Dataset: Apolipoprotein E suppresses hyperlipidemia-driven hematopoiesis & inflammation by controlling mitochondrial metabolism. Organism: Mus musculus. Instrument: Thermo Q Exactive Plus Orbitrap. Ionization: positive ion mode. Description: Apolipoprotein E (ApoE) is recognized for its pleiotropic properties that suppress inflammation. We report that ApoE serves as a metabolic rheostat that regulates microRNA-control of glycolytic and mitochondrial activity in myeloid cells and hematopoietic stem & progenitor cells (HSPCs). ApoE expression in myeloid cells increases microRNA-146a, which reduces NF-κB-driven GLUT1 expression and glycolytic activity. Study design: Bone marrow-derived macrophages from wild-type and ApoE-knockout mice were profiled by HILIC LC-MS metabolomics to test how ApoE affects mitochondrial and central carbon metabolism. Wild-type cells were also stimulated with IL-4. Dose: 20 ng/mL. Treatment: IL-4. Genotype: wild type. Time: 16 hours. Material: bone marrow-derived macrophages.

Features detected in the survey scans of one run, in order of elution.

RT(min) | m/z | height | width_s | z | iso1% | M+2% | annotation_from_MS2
15.87 | 132.102 | 4.2e6 | 31 | - | - | - | C6H14NO2+
15.87 | 90.055 | 3.2e6 | 36 | - | - | - |
15.95 | 133.097 | 2.4e6 | 47 | - | - | - |
15.95 | 483.992 | 1.9e6 | 14 | 1 | 10 | 3 |
15.98 | 114.066 | 3.9e6 | 7 | - | - | - | C4H8N3O+
16.07 | 146.165 | 1.9e6 | 79 | - | - | - | spermidine, C7H19N3 [M+H]+
16.15 | 64.016 | 4.0e6 | 10 | - | - | - |
16.27 | 132.102 | 4.1e6 | 102 | - | - | - | C6H14NO2+
16.27 | 165.051 | 2.9e6 | 28 | - | - | - |
16.27 | 523.998 | 1.9e6 | 14 | 1 | 12 | 4 |
16.30 | 83.060 | 6.4e6 | 10 | - | - | - |
16.30 | 64.016 | 3.7e6 | 12 | - | - | - |
16.38 | 90.055 | 3.1e6 | 28 | - | - | - |
16.56 | 83.060 | 5.8e6 | 7 | - | - | - |
16.58 | 105.042 | 3.4e6 | 14 | - | - | - |
16.61 | 64.016 | 3.5e6 | 19 | - | - | - |
16.61 | 90.055 | 2.9e6 | 7 | - | - | - |
16.67 | 90.055 | 2.7e6 | 12 | - | - | - |
16.96 | 90.055 | 2.9e6 | 22 | - | - | - |
16.99 | 64.016 | 3.3e6 | 22 | - | - | - |
17.05 | 83.060 | 5.6e6 | 9 | - | - | - |
17.22 | 83.060 | 5.7e6 | 9 | - | - | - |
17.25 | 90.055 | 2.9e6 | 36 | - | - | - |
17.33 | 64.016 | 2.8e6 | 7 | - | - | - |
17.36 | 165.051 | 2.2e6 | 19 | - | - | - |
17.39 | 64.016 | 3.0e6 | 33 | - | - | - |
17.79 | 90.055 | 2.7e6 | 28 | - | - | - |
17.82 | 114.066 | 2.4e6 | 24 | - | - | - | C4H8N3O+
17.88 | 83.060 | 5.2e6 | 7 | - | - | - |
17.94 | 165.051 | 2.3e6 | 28 | - | - | - |
18.06 | 83.060 | 6.3e6 | 7 | - | - | - |
18.09 | 132.102 | 3.7e6 | 24 | - | - | - | C6H14NO2+
18.11 | 105.042 | 3.0e6 | 24 | - | - | - |
18.11 | 79.990 | 2.6e6 | 19 | - | - | - |
18.11 | 146.165 | 2.1e6 | 24 | - | - | - | spermidine, C7H19N3 [M+H]+
18.26 | 83.060 | 6.5e6 | 10 | - | - | - |
18.31 | 90.055 | 2.6e6 | 10 | - | - | - |
18.31 | 81.045 | 1.9e6 | 10 | - | - | - |
18.34 | 64.016 | 3.3e6 | 40 | - | - | - |
18.37 | 83.060 | 6.9e6 | 7 | - | - | - |
18.37 | 132.102 | 3.9e6 | 15 | - | - | - | C6H14NO2+
18.37 | 105.042 | 3.4e6 | 15 | - | - | - |
18.40 | 79.990 | 2.6e6 | 14 | - | - | - |
18.72 | 83.060 | 8.3e6 | 14 | - | - | - |
18.74 | 105.042 | 3.6e6 | 29 | - | - | - |
18.89 | 114.066 | 1.9e6 | 7 | - | - | - |
